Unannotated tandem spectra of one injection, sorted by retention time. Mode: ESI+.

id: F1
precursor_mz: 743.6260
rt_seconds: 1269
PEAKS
70.0639|5%
116.0702|25%
265.2528|6%
336.3267|4%
380.3161|93%
381.3195|24%
439.3896|21%
741.6132|4%
743.6287|100%

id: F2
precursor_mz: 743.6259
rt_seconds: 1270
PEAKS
70.0639|5%
116.0701|25%
265.2529|6%
336.3265|4%
380.3165|96%
381.3196|25%
439.3896|21%
741.6133|4%
743.6285|100%

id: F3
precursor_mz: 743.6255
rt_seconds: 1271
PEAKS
70.0639|5%
116.0702|24%
265.2530|6%
380.3164|94%
381.3195|24%
439.3899|19%
743.6287|100%

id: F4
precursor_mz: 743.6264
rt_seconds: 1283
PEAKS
70.0639|6%
116.0701|26%
265.2526|6%
336.3264|4%
380.3163|100%
381.3195|26%
439.3896|21%
743.6285|100%

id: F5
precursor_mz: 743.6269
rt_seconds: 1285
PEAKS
70.0639|5%
116.0701|25%
265.2530|6%
336.3267|4%
380.3164|95%
381.3196|25%
439.3899|20%
743.6287|100%

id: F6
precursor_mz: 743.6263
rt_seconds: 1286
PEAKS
70.0639|5%
116.0703|25%
265.2531|6%
336.3271|4%
380.3166|100%
381.3202|25%
439.3899|20%
743.6294|99%

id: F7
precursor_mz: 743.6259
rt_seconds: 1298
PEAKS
70.0640|6%
116.0702|25%
265.2538|6%
380.3167|100%
381.3202|24%
439.3900|18%
743.6293|85%

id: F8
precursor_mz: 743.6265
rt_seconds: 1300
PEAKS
70.0638|6%
116.0701|28%
265.2530|6%
380.3165|100%
381.3197|24%
439.3899|19%
743.6282|89%

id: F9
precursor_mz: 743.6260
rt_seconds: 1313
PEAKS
70.0639|5%
116.0702|27%
265.2529|6%
336.3271|4%
380.3163|100%
381.3198|23%
439.3900|19%
743.6288|96%

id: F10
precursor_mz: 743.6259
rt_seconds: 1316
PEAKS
70.0639|6%
116.0702|27%
265.2529|5%
336.3266|4%
380.3163|100%
381.3198|25%
439.3899|20%
743.6287|90%

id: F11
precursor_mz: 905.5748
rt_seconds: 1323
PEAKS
567.2604|21%
607.2570|4%
627.2795|43%
903.5603|19%
905.5761|100%

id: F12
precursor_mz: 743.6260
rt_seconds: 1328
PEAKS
70.0640|5%
116.0702|27%
265.2532|6%
380.3165|100%
381.3200|24%
439.3901|18%
743.6292|90%

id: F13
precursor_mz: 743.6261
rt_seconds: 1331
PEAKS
70.0639|5%
116.0700|27%
265.2529|6%
380.3162|100%
381.3192|24%
439.3896|19%
743.6282|92%

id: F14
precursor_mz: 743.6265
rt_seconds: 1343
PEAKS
70.0638|6%
116.0702|27%
265.2534|6%
336.3264|4%
380.3162|100%
381.3195|23%
439.3895|18%
743.6282|85%

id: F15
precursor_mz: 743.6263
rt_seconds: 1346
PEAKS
70.0639|5%
116.0701|28%
265.2527|6%
336.3265|4%
380.3162|100%
381.3195|23%
439.3890|18%
743.6284|86%

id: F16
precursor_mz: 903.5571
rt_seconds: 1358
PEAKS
515.2438|3%
545.2185|9%
547.2318|9%
591.2607|11%
605.2384|18%
607.2540|20%
625.2639|27%
885.5453|5%
901.5452|34%
903.5605|100%

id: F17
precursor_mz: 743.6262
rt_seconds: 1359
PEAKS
70.0639|5%
116.0703|28%
265.2532|6%
336.3267|4%
380.3163|100%
381.3199|25%
439.3896|20%
743.6288|94%

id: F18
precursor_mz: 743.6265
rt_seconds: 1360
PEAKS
70.0638|5%
116.0701|26%
265.2532|6%
336.3266|4%
380.3163|100%
381.3195|25%
439.3897|19%
743.6284|94%

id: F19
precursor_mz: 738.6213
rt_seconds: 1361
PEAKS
70.0636|6%
116.0699|34%
236.1495|7%
380.3160|100%
439.3897|18%
738.6215|26%

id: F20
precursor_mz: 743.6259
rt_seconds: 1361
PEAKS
70.0639|5%
116.0702|27%
265.2534|6%
336.3263|4%
380.3166|100%
381.3197|24%
439.3898|18%
743.6293|91%

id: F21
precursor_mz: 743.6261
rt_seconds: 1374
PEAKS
70.0639|5%
116.0701|26%
265.2530|6%
336.3260|4%
380.3160|100%
381.3194|23%
439.3896|18%
743.6281|96%

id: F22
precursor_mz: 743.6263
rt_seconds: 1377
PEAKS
70.0638|6%
116.0702|25%
265.2533|6%
380.3163|100%
381.3193|24%
439.3897|18%
743.6285|87%

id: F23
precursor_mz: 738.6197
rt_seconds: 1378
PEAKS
70.0638|7%
116.0702|28%
236.1499|10%
380.3169|100%
738.6213|31%

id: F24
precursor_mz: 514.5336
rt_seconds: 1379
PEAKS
444.4565|17%
498.2070|5%
514.5352|100%

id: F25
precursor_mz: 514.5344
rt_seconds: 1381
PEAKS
444.4569|18%
484.1893|5%
514.5344|100%

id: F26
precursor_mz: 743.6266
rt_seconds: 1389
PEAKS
70.0640|6%
116.0702|28%
265.2538|6%
380.3166|100%
381.3199|24%
439.3901|16%
743.6281|91%

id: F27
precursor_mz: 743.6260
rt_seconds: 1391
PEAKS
70.0639|6%
116.0703|28%
265.2532|6%
380.3165|100%
381.3198|23%
439.3901|17%
743.6277|86%

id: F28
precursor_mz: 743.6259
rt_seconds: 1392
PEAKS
70.0639|5%
116.0701|27%
265.2532|5%
380.3162|100%
381.3199|24%
439.3896|17%
743.6277|83%

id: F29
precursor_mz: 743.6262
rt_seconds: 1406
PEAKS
70.0635|6%
116.0704|39%
265.2542|6%
380.3167|85%
743.6277|100%

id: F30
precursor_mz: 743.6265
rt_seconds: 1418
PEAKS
70.0639|6%
116.0704|25%
184.0733|3%
265.2540|5%
380.3163|77%
439.3902|13%
741.6121|3%
743.6276|100%

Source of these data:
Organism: Acanthophora
Instrument: impact II
Preparation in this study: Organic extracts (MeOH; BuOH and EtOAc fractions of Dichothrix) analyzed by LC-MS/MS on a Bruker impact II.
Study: Sea Urchin Feeding studies
Accession: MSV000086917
